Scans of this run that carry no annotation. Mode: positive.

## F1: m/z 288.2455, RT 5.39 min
    pk 99.0086 67
    pk 118.8401 40
    pk 140.1062 39
    pk 143.0754 51
    pk 171.1243 49
    pk 190.9627 58
    pk 192.8316 52
    pk 193.1938 50
    pk 195.1292 38
    pk 215.0579 41
    pk 219.1157 55
    pk 222.8251 31
    pk 240.2650 89
    pk 245.9351 38
    pk 245.9601 60
    pk 252.2699 50
    pk 268.1447 55
    pk 268.2555 39
    pk 270.2788 100
    pk 271.2841 73
    pk 273.1864 41
    pk 273.2157 53
    pk 286.1880 42
    pk 286.2756 40

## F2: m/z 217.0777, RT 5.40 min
    pk 134.0583 25
    pk 163.1650 78
    pk 195.1181 100

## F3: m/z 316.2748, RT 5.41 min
    pk 106.0927 58
    pk 122.1031 42
    pk 137.8354 49
    pk 149.0611 49
    pk 168.9705 52
    pk 185.7898 65
    pk 207.9332 63
    pk 211.0900 48
    pk 213.0083 49
    pk 216.2092 56
    pk 223.1371 46
    pk 223.9493 47
    pk 241.0321 70
    pk 243.8611 61
    pk 245.1991 65
    pk 255.2369 41
    pk 256.0005 39
    pk 272.2465 100
    pk 278.7068 30
    pk 280.2737 48
    pk 281.1839 32
    pk 281.2106 81
    pk 283.1025 58
    pk 296.2976 71
    pk 313.3303 35
    pk 313.8060 28
    pk 314.3189 35

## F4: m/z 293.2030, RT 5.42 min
    pk 98.0348 17
    pk 111.0667 7
    pk 119.1331 20
    pk 120.1191 5
    pk 124.8605 5
    pk 160.1359 100
    pk 161.0671 15
    pk 161.1417 17
    pk 214.7982 17
    pk 230.1561 6
    pk 274.2201 13
    pk 291.2327 21

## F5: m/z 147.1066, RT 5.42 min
    pk 78.9772 23
    pk 79.1152 30
    pk 103.0122 30
    pk 103.9619 35
    pk 104.0124 39
    pk 105.9533 17
    pk 110.9786 28
    pk 111.1066 50
    pk 120.1176 50
    pk 122.0174 20
    pk 128.9469 39
    pk 129.1186 100
    pk 130.0089 29
    pk 132.0018 34
    pk 132.0589 50
    pk 133.0716 44
    pk 133.0923 35
    pk 133.9569 30
    pk 138.1205 37
    pk 138.8629 9
    pk 141.1456 40
    pk 144.9835 35

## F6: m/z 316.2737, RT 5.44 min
    pk 129.9974 38
    pk 136.9210 100
    pk 153.9744 37
    pk 165.1637 65
    pk 192.1136 58
    pk 209.1169 46
    pk 225.0374 33
    pk 248.0960 49
    pk 256.2550 38
    pk 257.0137 37
    pk 259.1428 32
    pk 276.1576 68
    pk 277.0711 56
    pk 281.2671 49
    pk 282.2792 42
    pk 299.2367 32
    pk 300.2875 64
    pk 312.2882 49
    pk 314.3277 44

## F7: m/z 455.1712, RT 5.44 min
    pk 92.0183 92
    pk 125.0984 57
    pk 147.1285 85
    pk 150.1002 89
    pk 235.1306 81
    pk 265.1030 45
    pk 267.0994 36
    pk 339.2014 92
    pk 364.0647 58
    pk 364.2888 75
    pk 367.2077 51
    pk 367.8792 66
    pk 369.2010 91
    pk 371.2763 68
    pk 373.2344 62
    pk 376.1272 68
    pk 386.8271 40
    pk 394.8447 85
    pk 398.9558 92
    pk 411.3203 92
    pk 413.2557 49
    pk 414.0571 85
    pk 437.8260 32
    pk 447.8806 100
    pk 453.1391 74
    pk 453.1730 77
    pk 453.2533 79

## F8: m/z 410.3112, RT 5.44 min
    pk 122.1140 67
    pk 124.0412 48
    pk 142.1295 78
    pk 237.1764 57
    pk 237.7866 63
    pk 254.1474 62
    pk 278.2416 62
    pk 308.2083 59
    pk 308.9494 60
    pk 325.2773 65
    pk 341.2458 51
    pk 347.9876 68
    pk 348.3360 70
    pk 349.0166 60
    pk 350.3488 48
    pk 352.1801 56
    pk 363.1464 71
    pk 366.3541 62
    pk 370.2724 73
    pk 371.1498 57
    pk 371.2035 100
    pk 376.3125 68
    pk 377.3439 92
    pk 387.1951 70
    pk 391.3372 63
    pk 393.3435 71
    pk 394.2320 70
    pk 408.3069 60

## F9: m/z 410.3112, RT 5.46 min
    pk 101.9525 59
    pk 140.1201 89
    pk 152.1060 70
    pk 158.9350 64
    pk 200.8211 61
    pk 217.8918 61
    pk 249.2351 79
    pk 250.2194 70
    pk 263.2401 61
    pk 266.1409 63
    pk 267.1124 68
    pk 267.9847 68
    pk 288.9210 64
    pk 312.0913 59
    pk 321.3092 93
    pk 322.2123 61
    pk 324.1585 100
    pk 338.3370 66
    pk 351.9336 91
    pk 353.2901 66
    pk 357.2246 70
    pk 367.3717 61
    pk 369.9317 68
    pk 376.2971 66
    pk 395.2046 68
    pk 396.3685 68
    pk 408.3230 64
    pk 410.3159 61

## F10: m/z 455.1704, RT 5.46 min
    pk 175.0616 100
    pk 176.1190 68
    pk 184.1145 78
    pk 211.0609 66
    pk 213.1156 86
    pk 222.9051 64
    pk 267.0929 94
    pk 267.2002 82
    pk 272.0296 76
    pk 305.0304 92
    pk 313.6718 32
    pk 315.9562 64
    pk 321.1737 46
    pk 351.0009 70
    pk 353.2078 78
    pk 369.2966 70
    pk 373.2998 88
    pk 379.0777 50
    pk 397.0026 54
    pk 414.1866 66
    pk 423.1157 20
    pk 435.3022 60
    pk 439.3346 68
    pk 453.1646 90
    pk 453.1942 52
    pk 453.2450 74

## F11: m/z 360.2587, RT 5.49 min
    pk 120.0929 100
    pk 169.9653 69
    pk 241.9599 63
    pk 255.2242 65
    pk 256.2298 86
    pk 259.9028 92
    pk 265.2523 90
    pk 277.6977 65
    pk 287.7454 39
    pk 288.8672 61
    pk 288.9720 59
    pk 301.2196 51
    pk 303.7426 35
    pk 313.1084 31
    pk 321.9341 12
    pk 325.2238 96
    pk 333.1305 90

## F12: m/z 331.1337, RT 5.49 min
    pk 81.9562 43
    pk 111.0835 59
    pk 133.9960 69
    pk 196.9318 56
    pk 199.0599 80
    pk 219.9914 80
    pk 223.1698 85
    pk 225.0495 76
    pk 247.8925 100
    pk 251.0639 48
    pk 267.3046 31
    pk 269.2047 54
    pk 280.1771 96
    pk 282.0956 11
    pk 284.7523 87
    pk 296.2921 56
    pk 297.3021 56
    pk 299.1750 91
    pk 304.0445 61
    pk 314.3076 85
    pk 315.3201 72
    pk 327.8344 52

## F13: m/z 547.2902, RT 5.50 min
    pk 99.1056 70
    pk 165.0872 61
    pk 218.9714 88
    pk 229.1459 65
    pk 234.1097 67
    pk 244.0320 63
    pk 247.1318 60
    pk 251.1207 72
    pk 276.1281 65
    pk 281.0371 89
    pk 308.2331 60
    pk 316.9548 60
    pk 329.9094 60
    pk 345.2020 61
    pk 370.1962 70
    pk 399.2027 81
    pk 401.0935 60
    pk 414.2519 81
    pk 422.2611 100
    pk 447.2747 65
    pk 461.2153 67
    pk 478.7427 65
    pk 543.2907 91
    pk 545.1570 65
    pk 545.2398 74
    pk 545.3242 60
    pk 545.3718 63
    pk 545.7751 81

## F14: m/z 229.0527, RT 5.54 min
    pk 103.9108 69
    pk 144.9259 58
    pk 145.9347 73
    pk 151.0454 90
    pk 158.9651 39
    pk 174.9853 58
    pk 187.0068 69
    pk 211.1708 61
    pk 227.1289 100
    pk 227.1584 63

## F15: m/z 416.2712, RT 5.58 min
    pk 95.0861 47
    pk 119.0885 63
    pk 120.0928 74
    pk 120.9929 57
    pk 135.0136 41
    pk 149.1436 51
    pk 209.0478 47
    pk 233.8689 51
    pk 243.0783 59
    pk 265.0187 72
    pk 282.1354 43
    pk 294.8808 57
    pk 315.1290 46
    pk 318.1459 24
    pk 319.2045 26
    pk 325.9846 47
    pk 337.1191 49
    pk 353.9486 57
    pk 355.2227 47
    pk 358.2106 27
    pk 373.2343 24
    pk 379.2907 46
    pk 384.2169 77
    pk 401.2285 59
    pk 413.2920 45
    pk 413.3317 51
    pk 414.2692 100
    pk 414.3467 46

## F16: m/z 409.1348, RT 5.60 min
    pk 112.9938 59
    pk 196.1310 48
    pk 211.9668 39
    pk 250.1879 64
    pk 250.8682 34
    pk 253.0066 52
    pk 259.2037 80
    pk 272.1445 70
    pk 276.2568 62
    pk 276.8360 62
    pk 302.8067 100
    pk 308.1664 52
    pk 311.1268 55
    pk 313.1214 95
    pk 321.2558 55
    pk 333.7116 75
    pk 349.2100 80
    pk 370.3643 66
    pk 391.3530 75
    pk 407.2381 71

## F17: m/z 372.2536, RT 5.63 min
    pk 113.0657 26
    pk 117.0743 25
    pk 122.0282 21
    pk 154.0905 24
    pk 171.1033 23
    pk 187.1320 34
    pk 204.9081 27
    pk 211.2055 26
    pk 227.1379 27
    pk 228.9559 26
    pk 237.1825 32
    pk 240.0505 32
    pk 249.2225 25
    pk 253.8461 22
    pk 255.2324 100
    pk 255.2748 34
    pk 256.2347 29
    pk 268.2617 32
    pk 281.0535 24
    pk 285.1585 34
    pk 308.2363 14
    pk 311.1288 46
    pk 313.2361 24
    pk 329.1252 15
    pk 337.1630 27
    pk 341.2054 40
    pk 352.7666 14
    pk 370.3030 33

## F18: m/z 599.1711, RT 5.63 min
    pk 135.0021 61
    pk 164.9209 58
    pk 177.1160 67
    pk 199.7706 56
    pk 207.8727 42
    pk 259.1685 53
    pk 263.0883 47
    pk 300.1841 44
    pk 311.1307 100
    pk 312.1335 50
    pk 313.1082 49
    pk 338.2848 53
    pk 354.2932 54
    pk 408.2627 50
    pk 415.2160 57
    pk 439.2262 57
    pk 443.1720 39
    pk 504.9908 62
    pk 508.0721 92
    pk 508.1388 43
    pk 508.2156 69
    pk 536.1292 50
    pk 536.1891 44
    pk 542.2379 50
    pk 543.1789 53
    pk 585.3607 49
    pk 596.3409 43
    pk 597.3218 47

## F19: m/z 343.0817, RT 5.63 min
    pk 101.0684 91
    pk 105.0396 95
    pk 109.1061 75
    pk 139.0833 70
    pk 164.0914 82
    pk 203.1515 73
    pk 223.1101 79
    pk 226.2181 73
    pk 231.2138 39
    pk 240.2355 62
    pk 256.0926 62
    pk 256.2263 70
    pk 263.2368 25
    pk 265.2910 36
    pk 266.7158 57
    pk 271.2228 62
    pk 283.2228 77
    pk 300.1669 80
    pk 301.1675 48
    pk 318.1815 55
    pk 324.2875 100
    pk 340.2798 64
    pk 341.1246 48
    pk 341.2054 68
    pk 341.2422 64

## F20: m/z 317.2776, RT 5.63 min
    pk 82.0048 29
    pk 102.0953 14
    pk 106.0885 25
    pk 167.0796 18
    pk 183.8284 31
    pk 193.0000 22
    pk 221.0935 22
    pk 225.0643 21
    pk 254.2838 20
    pk 258.2882 14
    pk 279.2317 20
    pk 287.1311 23
    pk 298.3023 21
    pk 299.0543 18
    pk 299.1644 23
    pk 299.3228 20
    pk 300.1703 16
    pk 301.2021 19
    pk 311.7574 18
    pk 315.2253 100
    pk 315.3870 16

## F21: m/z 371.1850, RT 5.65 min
    pk 118.9506 78
    pk 133.0876 45
    pk 144.1053 53
    pk 153.0203 48
    pk 158.0806 49
    pk 162.1142 44
    pk 168.1255 60
    pk 171.1033 60
    pk 185.0770 47
    pk 198.9839 45
    pk 227.1259 66
    pk 255.2317 100
    pk 268.2577 59
    pk 269.2698 52
    pk 283.1123 64
    pk 309.0998 75
    pk 311.1300 99
    pk 312.1335 59
    pk 313.2278 44
    pk 317.2025 51
    pk 328.2089 52
    pk 333.0757 38
    pk 338.1210 34
    pk 341.2385 49
    pk 353.2302 52
    pk 369.1852 47
    pk 369.2631 70
    pk 369.2973 51

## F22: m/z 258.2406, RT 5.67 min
    pk 131.1093 71
    pk 168.9807 81
    pk 174.9880 72
    pk 198.0923 50
    pk 201.1936 54
    pk 204.1824 82
    pk 214.9877 65
    pk 216.2412 76
    pk 221.0314 47
    pk 224.0504 41
    pk 240.2047 88
    pk 240.2695 100
    pk 241.2607 46
    pk 256.3043 56

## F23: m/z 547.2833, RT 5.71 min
    pk 132.0406 34
    pk 183.1411 34
    pk 199.1806 39
    pk 227.8824 32
    pk 262.9497 33
    pk 265.1615 37
    pk 267.3305 28
    pk 281.0971 35
    pk 303.1498 28
    pk 321.1703 28
    pk 323.1312 27
    pk 372.2358 31
    pk 375.1941 37
    pk 389.1478 28
    pk 419.1996 32
    pk 424.9641 28
    pk 428.3346 37
    pk 431.1894 28
    pk 462.8449 45
    pk 472.1774 28
    pk 486.3311 30
    pk 501.7942 28
    pk 510.2457 35
    pk 526.9948 44
    pk 538.6575 38
    pk 544.3718 32
    pk 544.7340 35
    pk 545.3398 100

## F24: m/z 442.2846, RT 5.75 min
    pk 132.9889 59
    pk 180.0251 54
    pk 217.1258 64
    pk 241.1154 66
    pk 264.0770 69
    pk 269.0772 88
    pk 285.1888 69
    pk 285.2795 46
    pk 287.9882 66
    pk 322.2195 46
    pk 333.2719 64
    pk 335.2985 10
    pk 337.1082 53
    pk 338.2858 76
    pk 351.2657 78
    pk 360.1492 76
    pk 360.1832 73
    pk 377.4174 34
    pk 378.1589 78
    pk 379.1668 34
    pk 383.2620 61
    pk 383.2932 83
    pk 395.2481 44
    pk 397.1335 100
    pk 401.2845 86
    pk 417.1281 66
    pk 439.2679 63
    pk 442.2844 63

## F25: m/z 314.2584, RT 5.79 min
    pk 98.9926 32
    pk 138.1321 29
    pk 178.8283 23
    pk 182.9445 34
    pk 197.0489 36
    pk 210.0762 11
    pk 242.7651 26
    pk 254.9855 39
    pk 262.2240 20
    pk 266.2772 30
    pk 266.2999 28
    pk 277.2102 30
    pk 278.2781 36
    pk 284.8695 26
    pk 296.2963 100
    pk 297.2998 45
    pk 297.3327 10
    pk 298.2977 21
    pk 299.9531 20
    pk 305.7537 9

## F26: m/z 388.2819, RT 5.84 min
    pk 109.1083 14
    pk 149.0563 12
    pk 174.0943 16
    pk 195.7719 15
    pk 225.0347 13
    pk 251.0482 18
    pk 254.9286 5
    pk 269.1297 17
    pk 269.2490 100
    pk 270.2593 48
    pk 271.8068 10
    pk 297.1512 13
    pk 305.0968 22
    pk 325.9815 15
    pk 329.2484 16
    pk 331.1794 23
    pk 360.9847 15
    pk 371.2422 14
    pk 373.2387 16
    pk 385.1737 12
    pk 386.3219 19

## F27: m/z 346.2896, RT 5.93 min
    pk 161.0164 64
    pk 183.8337 66
    pk 184.1711 22
    pk 186.0148 71
    pk 210.8123 97
    pk 214.9818 67
    pk 235.9429 10
    pk 253.8175 86
    pk 255.2334 74
    pk 261.1134 64
    pk 287.9307 81
    pk 289.0935 53
    pk 308.2607 100
    pk 310.3080 79
    pk 311.3113 47
    pk 321.2450 67
    pk 328.1908 95
    pk 331.9109 38
    pk 332.1284 43
    pk 332.9849 28
    pk 335.1454 38
    pk 338.1942 97
    pk 343.3554 71
    pk 343.8829 55
    pk 344.2705 78
    pk 344.3591 78

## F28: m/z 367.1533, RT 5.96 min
    pk 103.0586 28
    pk 135.0113 49
    pk 206.0120 31
    pk 238.2563 29
    pk 279.0122 61
    pk 281.2500 37
    pk 282.2725 38
    pk 293.9862 43
    pk 297.1783 43
    pk 306.8996 43
    pk 307.0774 41
    pk 307.1158 33
    pk 307.2448 35
    pk 322.0194 28
    pk 324.2301 43
    pk 326.1387 28
    pk 327.2038 43
    pk 345.2090 70
    pk 347.2492 26
    pk 351.1389 33
    pk 351.2172 16
    pk 351.2470 27
    pk 357.1832 32
    pk 364.6990 29
    pk 365.1331 49
    pk 365.1894 33
    pk 365.2312 100
    pk 365.2655 45

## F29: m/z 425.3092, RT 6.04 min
    pk 98.0663 5
    pk 135.0044 6
    pk 165.9293 5
    pk 198.9306 5
    pk 203.1288 8
    pk 207.9674 5
    pk 220.9397 5
    pk 247.8860 5
    pk 295.8659 5
    pk 307.1751 6
    pk 307.2638 16
    pk 318.1898 5
    pk 320.1546 5
    pk 322.3106 100
    pk 322.3660 7
    pk 323.3132 20
    pk 324.3054 8
    pk 333.2283 6
    pk 340.3018 6
    pk 355.1511 9
    pk 357.1728 5
    pk 365.1857 5
    pk 385.2046 6
    pk 388.0962 5
    pk 406.1305 6
    pk 409.2484 6
    pk 423.2058 7
    pk 423.2774 9

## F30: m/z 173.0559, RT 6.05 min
    pk 112.9599 69
    pk 113.9667 16
    pk 128.9581 83
    pk 129.1435 44
    pk 130.1222 53
    pk 130.9717 100
    pk 148.0133 67
    pk 154.9712 42
    pk 171.0669 45

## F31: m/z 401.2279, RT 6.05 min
    pk 128.9604 29
    pk 198.0614 38
    pk 278.9391 38
    pk 283.2764 34
    pk 285.2661 34
    pk 296.2921 100
    pk 307.1821 23
    pk 310.0031 39
    pk 319.1442 25
    pk 329.1722 35
    pk 331.0595 32
    pk 341.0768 47
    pk 342.8874 41
    pk 354.2670 28
    pk 357.1645 34
    pk 358.1467 44
    pk 365.1667 33
    pk 366.2436 35
    pk 373.0230 43
    pk 381.3088 27
    pk 384.1975 36
    pk 389.2732 30
    pk 393.2133 51
    pk 398.3003 25
    pk 399.1546 36
    pk 399.2262 28
    pk 399.3488 72
    pk 401.2247 28

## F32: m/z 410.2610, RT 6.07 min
    pk 97.1051 68
    pk 132.1069 48
    pk 140.8561 14
    pk 187.1538 48
    pk 209.1227 64
    pk 276.8361 39
    pk 277.0579 31
    pk 283.1995 55
    pk 290.1570 65
    pk 334.1699 65
    pk 339.3371 44
    pk 341.2129 61
    pk 344.9356 35
    pk 348.0583 47
    pk 350.4123 26
    pk 351.3069 48
    pk 355.1404 51
    pk 367.9939 16
    pk 370.3147 52
    pk 371.1657 51
    pk 393.2568 100
    pk 393.3436 39
    pk 407.0294 34

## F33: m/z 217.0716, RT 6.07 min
    pk 164.1832 80
    pk 174.9880 54
    pk 175.9976 97
    pk 184.0983 100
    pk 215.1015 90

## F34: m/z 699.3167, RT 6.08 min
    pk 107.0849 65
    pk 162.0737 95
    pk 242.1981 62
    pk 276.9420 68
    pk 321.7697 65
    pk 341.0769 71
    pk 382.9349 60
    pk 399.9463 60
    pk 403.1564 67
    pk 407.1258 78
    pk 411.0823 70
    pk 421.3453 68
    pk 437.0146 71
    pk 448.7782 100
    pk 470.3327 68
    pk 507.3235 64
    pk 512.3289 59
    pk 524.8406 75
    pk 551.3912 73
    pk 565.8679 95
    pk 601.5180 94
    pk 614.3682 79
    pk 621.2633 76
    pk 625.3621 62
    pk 695.4285 75
    pk 695.8273 64
    pk 695.9691 68
    pk 697.4534 78

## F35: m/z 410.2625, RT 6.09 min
    pk 132.1069 100
    pk 157.0092 63
    pk 195.0401 60
    pk 233.8843 77
    pk 243.0692 53
    pk 244.0288 19
    pk 289.0091 11
    pk 312.0247 32
    pk 313.1047 63
    pk 321.1596 39
    pk 323.0417 60
    pk 333.6935 33
    pk 339.2235 60
    pk 347.9358 61
    pk 350.1814 65
    pk 353.0210 72
    pk 369.1438 60
    pk 371.1624 82
    pk 383.7726 25
    pk 391.9044 25
    pk 393.9596 51
    pk 394.2954 72
    pk 405.1246 65

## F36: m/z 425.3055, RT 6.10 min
    pk 95.1017 32
    pk 108.0942 21
    pk 109.1041 16
    pk 117.1045 34
    pk 126.0573 31
    pk 268.2977 10
    pk 268.9990 29
    pk 291.1952 21
    pk 307.2764 23
    pk 308.2574 33
    pk 308.2818 25
    pk 322.3114 100
    pk 323.1920 16
    pk 323.3130 38
    pk 336.1956 38
    pk 341.2386 22
    pk 349.2027 22
    pk 357.1544 37
    pk 365.1451 30
    pk 370.3223 23
    pk 370.9966 10
    pk 371.1921 26
    pk 385.1969 29
    pk 405.1487 30
    pk 410.8040 22
    pk 414.8716 28
    pk 419.2810 26
    pk 423.7056 26

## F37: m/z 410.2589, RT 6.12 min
    pk 113.9690 46
    pk 129.9930 23
    pk 230.9447 48
    pk 236.1143 83
    pk 257.1831 100
    pk 259.1815 55
    pk 281.0605 61
    pk 302.3224 38
    pk 302.7065 37
    pk 323.0097 58
    pk 341.2351 74
    pk 349.0207 18
    pk 351.6951 72
    pk 371.1501 65
    pk 407.1782 45
    pk 408.0460 43

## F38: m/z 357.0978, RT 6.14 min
    pk 133.9684 30
    pk 147.1215 51
    pk 155.8495 26
    pk 169.1956 35
    pk 215.1834 43
    pk 217.7922 29
    pk 225.2198 51
    pk 245.2334 38
    pk 264.9737 55
    pk 299.1544 27
    pk 304.3048 41
    pk 314.1870 39
    pk 320.1763 40
    pk 322.3306 34
    pk 325.2418 40
    pk 326.1072 30
    pk 328.1191 46
    pk 332.1942 25
    pk 338.3457 100
    pk 343.0867 19
    pk 355.1444 44
    pk 355.1706 43
    pk 355.2044 31
    pk 355.2828 47
    pk 355.3778 48

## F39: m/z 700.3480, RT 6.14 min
    pk 195.0986 63
    pk 282.2427 59
    pk 283.2600 72
    pk 321.2276 66
    pk 323.1099 89
    pk 364.2170 59
    pk 368.2117 67
    pk 378.9541 63
    pk 441.3311 77
    pk 466.2893 81
    pk 471.2484 61
    pk 494.0238 70
    pk 520.8732 58
    pk 541.2518 63
    pk 549.3094 73
    pk 550.0606 78
    pk 610.8814 59
    pk 653.2318 100
    pk 653.4493 70
    pk 655.4092 61
    pk 665.7817 69
    pk 678.2397 61
    pk 678.4367 58
    pk 679.4323 75
    pk 682.3973 78
    pk 682.9017 66
    pk 683.4114 73
    pk 697.4876 56

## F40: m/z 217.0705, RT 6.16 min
    pk 108.8964 52
    pk 122.9247 58
    pk 135.0023 100
    pk 174.9960 98
    pk 191.2213 12

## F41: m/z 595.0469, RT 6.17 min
    pk 171.1035 25
    pk 235.1705 24
    pk 240.0508 23
    pk 279.1428 23
    pk 287.6847 32
    pk 311.2943 25
    pk 337.2512 27
    pk 341.0699 22
    pk 345.2206 30
    pk 362.9194 25
    pk 371.1618 29
    pk 374.2621 22
    pk 385.0957 25
    pk 415.2551 23
    pk 449.1582 29
    pk 463.2049 30
    pk 503.2177 26
    pk 519.2441 32
    pk 533.1069 25
    pk 533.6447 36
    pk 539.3185 29
    pk 553.9039 23
    pk 577.1324 85
    pk 578.1389 100
    pk 578.3007 28
    pk 579.1749 22
    pk 584.2499 25
    pk 593.3290 53

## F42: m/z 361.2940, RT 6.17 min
    pk 135.0115 71
    pk 189.8808 71
    pk 211.0236 67
    pk 250.0812 32
    pk 265.1455 61
    pk 299.1649 71
    pk 299.2681 56
    pk 318.6720 83
    pk 327.3015 68
    pk 330.0722 100
    pk 337.6753 48
    pk 341.2390 42
    pk 341.3051 59
    pk 355.0995 50
    pk 358.1547 41
    pk 359.2854 50

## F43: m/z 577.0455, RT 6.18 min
    pk 142.0822 62
    pk 149.0245 79
    pk 149.0563 82
    pk 191.0781 70
    pk 225.0943 80
    pk 225.1541 62
    pk 275.1997 64
    pk 277.2138 80
    pk 319.0023 62
    pk 325.1700 66
    pk 339.7700 100
    pk 341.0698 73
    pk 343.0572 62
    pk 385.0916 79
    pk 386.0998 70
    pk 387.1093 75
    pk 393.1742 75
    pk 441.1221 84
    pk 480.3594 75
    pk 486.8756 68
    pk 487.0161 73
    pk 519.3528 70
    pk 531.3025 79
    pk 533.2216 64
    pk 549.0576 82
    pk 573.6678 86
    pk 573.8346 61
    pk 575.2990 77

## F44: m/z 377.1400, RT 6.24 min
    pk 143.1085 15
    pk 187.0312 13
    pk 198.8716 9
    pk 207.0701 12
    pk 230.1136 16
    pk 261.0620 12
    pk 284.2720 12
    pk 286.3425 10
    pk 295.1885 14
    pk 297.2420 100
    pk 297.2846 15
    pk 297.7068 5
    pk 298.2498 14
    pk 299.0267 9
    pk 319.2223 15
    pk 330.9725 11
    pk 367.7188 14
    pk 374.3578 17
    pk 375.2053 15

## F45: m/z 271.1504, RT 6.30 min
    pk 113.0593 81
    pk 135.0043 76
    pk 139.1512 75
    pk 158.9675 36
    pk 172.8333 44
    pk 173.1317 80
    pk 199.1326 68
    pk 207.2161 100
    pk 214.2062 64
    pk 217.1902 76
    pk 218.1973 91
    pk 230.9444 29
    pk 237.2314 53
    pk 251.1991 73
    pk 252.1904 47
    pk 269.1357 56
    pk 269.2010 66

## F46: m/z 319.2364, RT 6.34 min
    pk 90.9772 28
    pk 151.0956 28
    pk 169.2008 34
    pk 178.9775 22
    pk 180.0787 4
    pk 188.1407 53
    pk 219.2069 25
    pk 230.1259 33
    pk 256.2807 37
    pk 276.1578 23
    pk 278.1787 35
    pk 279.0889 38
    pk 287.1616 9
    pk 317.0752 22
    pk 317.2093 100

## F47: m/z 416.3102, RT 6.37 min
    pk 95.0901 18
    pk 133.1014 19
    pk 185.0798 23
    pk 188.0942 19
    pk 295.2023 19
    pk 297.1201 22
    pk 297.2773 100
    pk 298.2858 18
    pk 299.2816 15
    pk 313.3759 16
    pk 345.2314 18
    pk 348.9424 24
    pk 352.1578 20
    pk 355.1066 20
    pk 357.0330 19
    pk 367.1774 15
    pk 373.1601 25
    pk 384.2211 16
    pk 395.3511 18
    pk 398.2567 18
    pk 400.6869 21
    pk 401.2687 20
    pk 402.9846 15
    pk 409.0956 18
    pk 414.2273 19
    pk 414.3576 50
    pk 414.4177 22
    pk 416.3158 21

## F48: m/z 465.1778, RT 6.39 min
    pk 130.9930 10
    pk 212.0565 10
    pk 222.9882 10
    pk 224.2440 10
    pk 225.1717 10
    pk 247.0658 12
    pk 250.9375 11
    pk 278.1851 9
    pk 318.9237 9
    pk 328.0574 9
    pk 328.2304 10
    pk 365.3225 10
    pk 371.1650 9
    pk 383.1471 12
    pk 385.0131 12
    pk 385.2943 100
    pk 386.2953 22
    pk 401.1693 9
    pk 411.6996 9
    pk 415.2159 9
    pk 423.1642 12
    pk 425.1644 9
    pk 440.1621 12
    pk 442.1971 11
    pk 443.1982 10
    pk 449.2713 9
    pk 463.1656 9
    pk 463.3050 18

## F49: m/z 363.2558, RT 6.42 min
    pk 149.0974 53
    pk 169.1955 17
    pk 179.0706 32
    pk 197.0518 41
    pk 228.0625 35
    pk 297.0514 46
    pk 301.1385 100
    pk 302.1664 40
    pk 341.1797 25
    pk 363.2602 28

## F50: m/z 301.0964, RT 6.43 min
    pk 89.9609 57
    pk 97.0169 74
    pk 97.0639 52
    pk 105.0703 52
    pk 162.0890 81
    pk 164.8597 71
    pk 164.9210 69
    pk 165.1690 88
    pk 176.9255 60
    pk 194.2046 81
    pk 206.0664 74
    pk 208.9099 52
    pk 210.1139 65
    pk 220.0888 60
    pk 241.8236 84
    pk 246.0873 100
    pk 247.2444 88
    pk 251.1080 45
    pk 258.2500 74
    pk 262.8981 81
    pk 281.0671 59
    pk 282.1892 60
    pk 283.2599 72
    pk 285.1721 76
    pk 288.3499 67
    pk 292.8957 45
    pk 299.1612 48
    pk 299.1991 90

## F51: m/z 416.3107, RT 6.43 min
    pk 95.0901 12
    pk 123.1343 19
    pk 155.0084 14
    pk 189.8011 11
    pk 200.8072 11
    pk 201.1457 11
    pk 230.8782 12
    pk 231.8740 16
    pk 233.1515 16
    pk 239.2005 12
    pk 246.7408 16
    pk 251.1522 11
    pk 276.1678 14
    pk 297.2780 100
    pk 298.2863 12
    pk 306.7883 12
    pk 327.2041 14
    pk 346.2083 12
    pk 352.1467 12
    pk 357.1873 12
    pk 359.2022 16
    pk 370.9738 11
    pk 373.1633 14
    pk 374.1387 14
    pk 375.2404 12
    pk 402.2979 15
    pk 414.3044 11
    pk 414.3721 23

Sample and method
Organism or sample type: Homo sapiens
Mass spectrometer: maXis
Method: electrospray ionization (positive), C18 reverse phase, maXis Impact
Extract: ethanol-water (1:1)
Clinical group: healthy
Material: skin swab
Project: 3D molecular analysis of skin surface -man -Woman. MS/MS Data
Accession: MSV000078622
